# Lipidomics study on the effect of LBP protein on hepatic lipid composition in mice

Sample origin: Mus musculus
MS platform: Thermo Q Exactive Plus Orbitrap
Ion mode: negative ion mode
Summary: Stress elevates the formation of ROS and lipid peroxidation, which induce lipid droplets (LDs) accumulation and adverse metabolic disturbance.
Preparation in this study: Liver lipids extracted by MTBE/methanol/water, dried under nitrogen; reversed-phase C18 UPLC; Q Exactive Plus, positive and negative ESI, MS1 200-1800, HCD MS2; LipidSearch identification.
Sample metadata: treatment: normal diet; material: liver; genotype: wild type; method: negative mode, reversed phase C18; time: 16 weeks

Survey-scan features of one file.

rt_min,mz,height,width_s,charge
12.16,464.8769,4.2e4,28,-
12.19,566.8335,7.0e4,61,-
12.19,580.8630,6.2e4,32,-
12.19,521.9101,6.1e4,55,-
12.19,500.8493,5.7e4,33,-
12.19,262.7669,5.2e4,39,-
12.19,648.8500,4.7e4,32,-
12.19,425.8626,4.0e4,47,-
12.19,682.8182,4.0e4,35,-
12.19,672.7920,3.8e4,26,-
12.19,534.8260,3.7e4,30,-
12.19,253.1427,3.6e4,43,-
12.21,578.8659,1.6e5,33,-
12.21,227.1633,5.9e4,80,-
12.21,466.8388,5.4e4,61,-
12.21,566.8997,5.2e4,39,-
12.21,587.6866,4.5e4,23,-
12.21,589.8979,4.1e4,28,-
12.21,215.0272,3.7e4,6,-
12.21,363.9402,3.5e4,69,-
12.23,546.8351,4.1e4,19,-
12.23,798.8058,3.9e4,29,-
12.25,708.8238,7.0e4,32,-
12.25,740.7784,4.6e4,11,-
12.25,260.7701,4.4e4,59,-
12.25,476.7941,4.1e4,26,-
12.25,1092.2983,3.7e4,10,-
12.28,728.5558,2.6e5,7,1
12.28,778.5711,1.3e5,8,1
12.28,515.8928,5.2e4,32,-
12.28,424.9085,5.0e4,105,-
12.28,662.8338,4.9e4,28,-
12.28,594.8395,4.3e4,11,-
12.28,364.8752,4.2e4,59,-
12.28,330.8652,4.0e4,28,-
12.28,433.8712,3.7e4,18,-
12.30,588.6877,1.0e5,28,-
12.30,1497.9103,5.9e4,6,-
12.30,586.6851,5.1e4,23,-
12.30,315.8310,3.6e4,8,-
12.30,310.8556,3.6e4,56,-
12.32,588.8213,7.5e4,46,-
12.32,827.3860,6.1e4,46,1
12.32,526.8641,5.7e4,55,-
12.32,428.9590,4.6e4,59,-
12.32,730.8200,4.2e4,26,-
12.32,760.8383,3.9e4,29,-
12.32,452.8613,3.6e4,29,-
12.35,614.8251,4.3e4,30,-
12.35,470.8691,4.0e4,63,-
12.35,846.6623,3.9e4,6,-
12.35,1179.7739,3.8e4,22,-
12.37,1016.7210,1.3e5,6,-
12.37,834.6182,1.2e5,7,-
12.39,860.6336,1.9e5,13,1
12.39,1197.6044,1.5e5,7,1
12.39,1003.6009,1.2e5,6,1
12.39,1139.5743,1.0e5,6,-
12.39,1077.6080,4.9e4,6,-
12.39,886.6508,4.8e4,7,-
12.39,309.1688,4.3e4,23,-
12.39,394.8502,3.9e4,91,-
12.39,245.1013,3.8e4,36,-
12.42,915.6277,2.5e5,8,1
12.42,987.6269,1.8e5,7,1
12.42,983.6125,1.7e5,13,1
12.42,1055.6158,1.5e5,7,-
12.42,1051.6003,1.4e5,11,-
12.42,1123.6006,1.2e5,7,1
12.42,797.6477,1.1e5,6,-
12.42,909.6346,1.1e5,6,1
12.42,214.4176,1.0e5,6,-
12.42,1071.5870,9.7e4,7,1
12.42,942.6414,9.2e4,7,-
12.42,939.5770,9.1e4,6,-
12.42,874.6606,8.9e4,10,-
12.42,1191.5886,8.9e4,7,-
12.42,941.6326,8.7e4,8,-
12.42,1010.6272,8.6e4,6,-
12.42,1009.6193,8.4e4,7,-
12.42,1207.5601,7.5e4,8,-
12.42,1187.5740,6.9e4,10,-
12.42,214.6687,5.8e4,6,-
12.42,506.3320,4.8e4,26,-
12.42,352.9095,4.5e4,21,-
12.42,292.9848,4.2e4,24,-
12.42,295.1894,3.7e4,88,-
12.44,990.7049,1.3e5,7,1
12.44,1119.5863,9.1e4,10,1
12.44,404.8793,7.7e4,69,-
12.44,243.0856,5.1e4,15,-
12.44,205.0699,4.6e4,29,-
12.44,225.9582,4.5e4,121,-
12.44,257.1012,4.4e4,192,-
12.44,229.1790,4.4e4,28,-
12.44,300.2604,4.1e4,17,-
12.44,513.3763,4.0e4,45,-
12.46,301.5404,1.4e5,12,-
12.46,1249.2996,9.5e4,6,-
12.46,294.1773,6.6e4,17,-
12.46,1181.5504,6.2e4,11,-
12.46,361.8873,4.3e4,29,-
12.46,269.1377,4.1e4,52,-
12.46,253.1427,3.9e4,18,-
12.46,275.1117,3.7e4,11,-
12.49,957.6005,2.0e5,7,1
12.49,977.5839,1.6e5,7,-
12.49,226.7992,1.6e5,15,-
12.49,771.6305,1.4e5,7,1
12.49,961.6121,1.4e5,7,1
12.49,913.5620,1.3e5,7,-
12.49,1025.5878,1.1e5,7,-
12.49,207.9138,1.0e5,7,-
12.49,1239.5767,1.0e5,5,-
12.49,1093.5742,9.0e4,5,-
12.49,1113.5590,8.8e4,5,1
12.49,1052.6050,7.8e4,11,-
12.49,335.8887,7.6e4,42,-
12.49,870.6627,7.3e4,5,-
12.49,973.5856,6.5e4,6,-
12.49,236.1035,6.4e4,15,-
12.49,240.8689,5.8e4,26,-
12.49,214.9501,5.8e4,43,-
12.49,493.2386,5.6e4,15,-
12.49,928.6211,5.5e4,12,-
12.49,363.8733,5.3e4,11,-
12.49,403.2616,5.2e4,15,-
12.49,460.3274,4.8e4,25,-
12.49,700.4775,4.7e4,28,-
12.49,228.7969,4.6e4,8,-
12.49,1249.5326,4.6e4,8,-
12.49,316.0341,4.5e4,94,-
12.49,262.1359,4.4e4,90,-
12.49,221.1529,3.6e4,18,-
12.51,1171.5886,2.0e5,7,1
12.51,1029.6000,1.5e5,7,1
12.51,1097.5866,1.4e5,7,-
12.51,1045.5711,1.1e5,5,1
12.51,1165.5718,9.8e4,7,-
12.51,344.1330,7.8e4,14,-
12.51,1027.5879,7.0e4,5,-
12.51,1161.5599,6.9e4,5,-
12.51,228.1586,5.6e4,134,-
12.51,201.9390,5.1e4,26,-
12.51,225.1476,4.5e4,8,-
12.53,214.9923,5.3e4,81,-
12.53,285.1687,4.0e4,19,-
12.53,390.9028,3.8e4,41,-
12.53,202.9379,3.8e4,52,-
12.56,275.8778,4.2e4,21,-
12.56,267.1418,4.2e4,130,-
12.58,844.6472,1.6e5,7,1
12.58,522.8312,4.2e4,59,-
12.60,834.6187,4.3e4,5,-
12.60,299.2206,3.7e4,35,-
12.62,763.6052,8.1e4,13,-
12.62,332.8576,4.9e4,133,-
12.62,323.1843,3.9e4,32,-
12.65,590.8201,4.7e4,15,-
12.65,792.7890,4.5e4,27,-
12.65,356.9196,4.5e4,136,-
12.67,570.8347,3.9e4,29,-
12.69,536.8188,5.0e4,18,-
12.69,686.8335,4.5e4,61,-
12.69,482.8722,4.3e4,65,-
12.72,592.8331,9.0e4,138,-
12.72,566.8335,7.6e4,34,-
12.72,840.5683,6.1e4,8,-
12.72,478.8481,3.9e4,10,-
12.72,672.7930,3.9e4,13,-
12.72,215.0299,3.6e4,25,-
12.74,654.5561,2.5e5,6,1
12.74,798.5966,6.0e4,7,-
12.74,594.8395,5.2e4,14,-
12.74,608.8059,5.0e4,55,-
12.74,292.9849,4.5e4,21,-
12.76,827.3859,4.5e4,55,-
12.76,428.9589,3.8e4,42,-
12.76,608.8881,3.7e4,14,-
12.76,939.6265,3.7e4,18,-
12.76,443.8283,3.6e4,14,-
12.76,718.7837,3.6e4,30,-
12.79,628.5406,2.2e5,6,1
12.81,582.8774,2.5e5,233,-
12.81,844.6393,2.5e5,6,-
12.81,936.5747,2.2e5,7,1
12.81,922.6558,1.3e5,6,1
12.81,846.6359,8.9e4,7,-
12.81,336.9393,8.1e4,211,-
12.81,728.8078,5.5e4,99,-
12.81,379.9190,5.3e4,80,-
12.81,808.5276,5.1e4,8,-
12.83,294.9512,1.4e5,283,-
12.83,322.9019,1.4e5,119,-
12.83,859.6859,1.1e5,8,-
12.83,514.8169,4.6e4,73,-
12.83,740.7797,4.0e4,15,-
12.85,707.5900,1.9e5,7,-
12.85,550.8596,5.3e4,134,-
12.85,400.8450,5.0e4,230,-
